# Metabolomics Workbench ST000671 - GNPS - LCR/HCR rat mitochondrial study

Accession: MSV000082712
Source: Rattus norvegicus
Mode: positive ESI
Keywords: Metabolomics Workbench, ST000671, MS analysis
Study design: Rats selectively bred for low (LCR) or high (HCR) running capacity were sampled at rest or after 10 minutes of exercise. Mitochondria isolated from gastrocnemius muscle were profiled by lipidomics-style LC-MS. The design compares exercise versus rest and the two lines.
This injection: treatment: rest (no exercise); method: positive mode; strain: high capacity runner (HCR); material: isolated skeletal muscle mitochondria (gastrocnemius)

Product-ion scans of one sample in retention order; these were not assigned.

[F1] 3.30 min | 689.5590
672.5115 ... 100
560.3875 ... 99
559.3853 ... 35
448.2614 ... 15
447.2575 ... 15
133.0858 ... 13
277.2155 ... 10
177.1111 ... 10
390.3448 ... 9
278.2188 ... 8
671.5068 ... 6
165.0909 ... 5
321.2405 ... 5
389.3425 ... 4

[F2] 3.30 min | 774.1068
59.0642 ... 100
535.3245 ... 50

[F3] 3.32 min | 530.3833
530.3777 ... 100
273.2244 ... 65
488.3630 ... 60
521.8856 ... 39
511.3506 ... 31
277.2186 ... 11
209.1247 ... 10
233.1856 ... 5
57.0761 ... 5
133.0896 ... 4

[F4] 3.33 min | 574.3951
574.3938 ... 100
277.2158 ... 9
233.1907 ... 4
179.0754 ... 3
57.0736 ... 3
273.2231 ... 2
175.1049 ... 2
291.1970 ... 2
245.1884 ... 2
453.7596 ... 2
177.1086 ... 2
147.0836 ... 2
509.8235 ... 1
165.0898 ... 1
191.1087 ... 1
275.2112 ... 1
352.7338 ... 1
121.0680 ... 1
87.0461 ... 1
89.0620 ... 1
119.0865 ... 1
249.1434 ... 1
321.2418 ... 1
396.7780 ... 1
133.0878 ... 1
323.1757 ... 1
161.0978 ... 1
275.2311 ... 1

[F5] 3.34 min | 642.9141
279.2265 ... 100
234.1923 ... 84
451.2366 ... 76
495.2483 ... 71
278.2234 ... 62
235.1971 ... 61
133.0887 ... 60
147.0825 ... 48
277.2215 ... 46
640.3708 ... 40
121.0645 ... 40
233.1871 ... 37
220.1692 ... 35
210.1189 ... 35
57.0729 ... 34
277.2045 ... 33
122.0596 ... 33
600.3754 ... 29
193.1228 ... 28
289.1848 ... 27
513.3297 ... 27
465.2097 ... 26
166.0910 ... 26
93.0705 ... 25
219.1279 ... 24
219.1870 ... 24
322.2351 ... 21
303.2303 ... 21

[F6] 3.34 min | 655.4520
638.3093 ... 100
655.4537 ... 27

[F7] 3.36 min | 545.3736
545.3806 ... 100
536.8836 ... 5
472.3328 ... 5
277.2262 ... 5
163.0730 ... 3
135.0797 ... 3
219.1782 ... 2
480.8276 ... 2
235.1376 ... 1

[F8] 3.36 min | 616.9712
599.4267 ... 100
133.0899 ... 88
486.3244 ... 68
469.3345 ... 66
165.0970 ... 52
227.1213 ... 46
487.3141 ... 34

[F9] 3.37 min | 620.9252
603.4078 ... 100
620.9258 ... 95
277.2179 ... 36
233.1894 ... 35
133.0851 ... 22
321.2397 ... 20
278.2223 ... 17
89.0613 ... 16
121.0635 ... 14
165.0891 ... 13
556.3221 ... 11
177.1130 ... 11
57.0736 ... 10
209.1141 ... 9
509.2356 ... 8
604.4030 ... 8
234.1917 ... 7
491.2963 ... 7
149.0971 ... 7
221.1363 ... 6
147.0819 ... 6
253.1438 ... 6
303.2189 ... 5
131.0692 ... 5
491.2791 ... 5
275.2014 ... 5
259.1963 ... 5
255.1561 ... 5

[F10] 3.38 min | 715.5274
715.5320 ... 100
603.4058 ... 33
389.3379 ... 8
177.1134 ... 7
559.4008 ... 5
277.2120 ... 3
133.0848 ... 3
491.2625 ... 3
89.0602 ... 3
165.0863 ... 2
713.2708 ... 2
321.2360 ... 2
253.1378 ... 2
447.2398 ... 2

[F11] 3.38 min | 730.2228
559.3774 ... 100

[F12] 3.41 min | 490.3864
490.3797 ... 100
473.3393 ... 57
100.1140 ... 35
83.0901 ... 4
